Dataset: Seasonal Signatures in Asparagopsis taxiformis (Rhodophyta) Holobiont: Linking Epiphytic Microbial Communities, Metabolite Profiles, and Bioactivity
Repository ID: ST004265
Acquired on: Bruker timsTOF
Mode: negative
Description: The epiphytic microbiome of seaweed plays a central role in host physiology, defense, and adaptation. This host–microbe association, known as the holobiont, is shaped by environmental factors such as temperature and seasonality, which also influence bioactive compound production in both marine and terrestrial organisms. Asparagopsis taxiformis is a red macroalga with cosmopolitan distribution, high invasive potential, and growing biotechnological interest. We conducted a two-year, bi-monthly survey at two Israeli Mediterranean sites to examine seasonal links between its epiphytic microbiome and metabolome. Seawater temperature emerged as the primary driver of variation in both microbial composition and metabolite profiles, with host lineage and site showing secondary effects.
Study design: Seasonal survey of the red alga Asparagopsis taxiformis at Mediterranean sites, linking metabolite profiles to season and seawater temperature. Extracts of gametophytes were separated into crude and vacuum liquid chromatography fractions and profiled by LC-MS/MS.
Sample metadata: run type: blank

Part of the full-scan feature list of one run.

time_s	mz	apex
646	182.9888	5.3e3
648	801.5728	6.1e4
648	791.5437	1.2e4
648	953.4169	4.5e3
648	409.3113	4.2e3
648	460.3435	3.3e3
648	536.3812	2.5e3
649	534.4087	8.6e3
649	614.3579	3.8e3
649	818.3078	3.8e3
649	816.5925	3.1e3
649	711.4229	3.0e3
649	755.5663	2.9e3
649	586.3624	2.8e3
649	681.4840	1.7e3
649	309.1738	1.7e3
649	713.4255	1.6e3
651	434.3089	2.5e4
651	963.4460	1.3e4
651	343.0204	7.1e3
651	595.3894	2.8e3
651	710.2645	2.1e3
651	696.6148	2.1e3
651	174.0775	2.0e3
651	917.4403	1.6e3
653	654.3026	5.5e4
653	449.2944	2.4e4
653	162.9827	1.8e4
653	551.3626	1.2e4
653	534.3031	5.3e3
653	223.0285	4.8e3
653	593.3911	4.7e3
653	579.5365	2.7e3
653	762.5805	2.5e3
653	757.5251	2.1e3
653	569.3293	2.1e3
653	728.6398	2.0e3
653	383.1751	1.7e3
653	479.4113	1.7e3
655	704.2991	6.8e5
655	718.3149	9.0e4
655	677.5497	8.5e4
655	312.2912	6.7e4
655	239.0602	2.7e4
655	587.3395	2.7e4
655	533.4062	2.2e4
655	533.3520	2.2e4
655	313.0789	1.4e4
655	641.5729	1.2e4
655	831.6745	8.8e3
655	639.5201	4.3e3
655	611.3291	3.9e3
655	387.0972	3.4e3
655	598.2750	3.4e3
655	724.4561	3.3e3
655	535.4071	3.0e3
655	731.4366	3.0e3
655	877.2157	2.7e3
655	680.4780	2.7e3
655	525.3108	2.7e3
655	658.2920	2.6e3
655	351.2029	2.5e3
655	648.3110	2.4e3
655	515.2814	2.2e3
655	452.2942	2.0e3
655	128.9597	2.0e3
655	647.3062	1.9e3
655	668.3175	1.9e3
655	719.5504	1.6e3
655	388.0979	1.6e3
657	519.3905	4.0e5
657	509.3619	2.1e5
657	687.5781	1.7e5
657	694.2703	1.4e5
657	473.3850	9.8e4
657	617.4820	8.6e4
657	653.4588	3.7e4
657	409.0118	1.7e4
657	239.0779	1.6e4
657	663.4876	1.0e4
657	821.6458	8.0e3
657	547.4219	7.1e3
657	365.1641	7.1e3
657	549.3833	6.8e3
657	597.3676	6.2e3
657	423.0273	5.7e3
657	585.3599	5.5e3
657	704.5687	5.5e3
657	677.4487	5.0e3
657	710.6301	3.0e3
657	701.5417	2.5e3
657	357.3196	2.4e3
657	121.0296	2.2e3
657	640.2866	2.2e3
657	615.3619	2.0e3
657	747.5442	1.9e3
657	760.6201	1.8e3
657	301.1665	1.7e3
657	221.1546	1.7e3
657	578.2690	1.6e3
657	797.5564	1.6e3
657	659.3788	1.6e3
659	579.3575	1.6e4
659	785.6690	1.3e4
659	701.5938	1.2e4
659	715.6091	8.6e3
659	705.5778	6.8e3
659	467.4105	5.8e3
659	590.3390	5.2e3
659	765.5552	4.8e3
659	537.3919	4.6e3
659	755.5278	4.2e3
659	761.5789	3.5e3
659	127.0014	3.3e3
659	381.3738	3.0e3
659	613.5048	2.8e3
659	299.0447	2.5e3
659	446.2419	2.2e3
659	380.7144	2.2e3
659	657.3350	1.6e3
659	788.6728	1.6e3
661	451.2929	5.2e3
661	723.4544	5.0e3
661	419.1512	3.2e3
661	594.3930	2.9e3
661	241.0744	2.8e3
661	629.4956	2.5e3
661	485.2714	2.2e3
661	735.5276	2.1e3
661	221.0672	1.9e3
661	509.2613	1.8e3
661	411.1695	1.6e3
661	695.4281	1.6e3
663	484.3054	2.8e4
663	165.0410	7.5e3
663	359.0144	2.7e3
663	665.4885	2.6e3
664	411.3479	1.7e4
664	353.3427	1.1e4
664	403.3247	6.2e3
664	759.6172	3.0e3
664	240.0789	2.9e3
664	672.5782	2.3e3
664	443.1416	2.2e3
664	763.5792	1.7e3
670	1211.7531	1.9e3
672	1175.7763	2.4e4
672	530.4659	1.0e4
672	282.2808	2.6e3
674	1173.7594	2.2e3
675	686.3088	5.1e4
675	527.4471	1.3e4
675	325.3116	7.4e3
677	700.3235	2.2e3
677	463.3461	1.7e3
677	678.2781	1.7e3
677	640.2882	1.6e3
678	367.3583	2.8e5
678	841.7491	5.2e3
678	435.3453	2.2e3
680	529.4625	2.7e4
680	434.3089	1.3e4
680	481.4263	7.0e3
680	720.3205	4.6e3
680	343.0202	3.4e3
680	697.6533	2.6e3
680	325.0091	2.1e3
680	690.2815	1.8e3
680	638.3070	1.8e3
681	393.3743	1.7e3
683	423.4211	2.0e3
684	827.5877	2.3e3
684	536.3182	1.7e3
685	467.4469	2.0e3
689	101.9338	2.9e3
690	658.2772	1.6e4
692	100.9337	2.3e4
692	311.2959	4.9e3
692	672.2940	1.7e3
693	648.2486	2.4e3
695	154.9474	5.2e3
695	115.9207	3.8e3
695	174.9539	2.1e3
696	172.9581	5.4e3
696	234.9207	2.2e3
697	237.9159	1.8e3
700	236.9164	1.2e4
700	238.8919	1.2e4
700	260.8740	1.0e4
700	340.8144	2.3e3
700	378.8447	2.3e3
700	156.9435	1.6e3
701	134.8947	1.5e4
701	238.9124	5.7e3
701	136.8919	5.1e3
701	176.9496	2.2e3
702	178.9451	2.2e3
702	200.8930	1.8e3
703	118.9248	1.1e4
703	114.9341	5.1e3
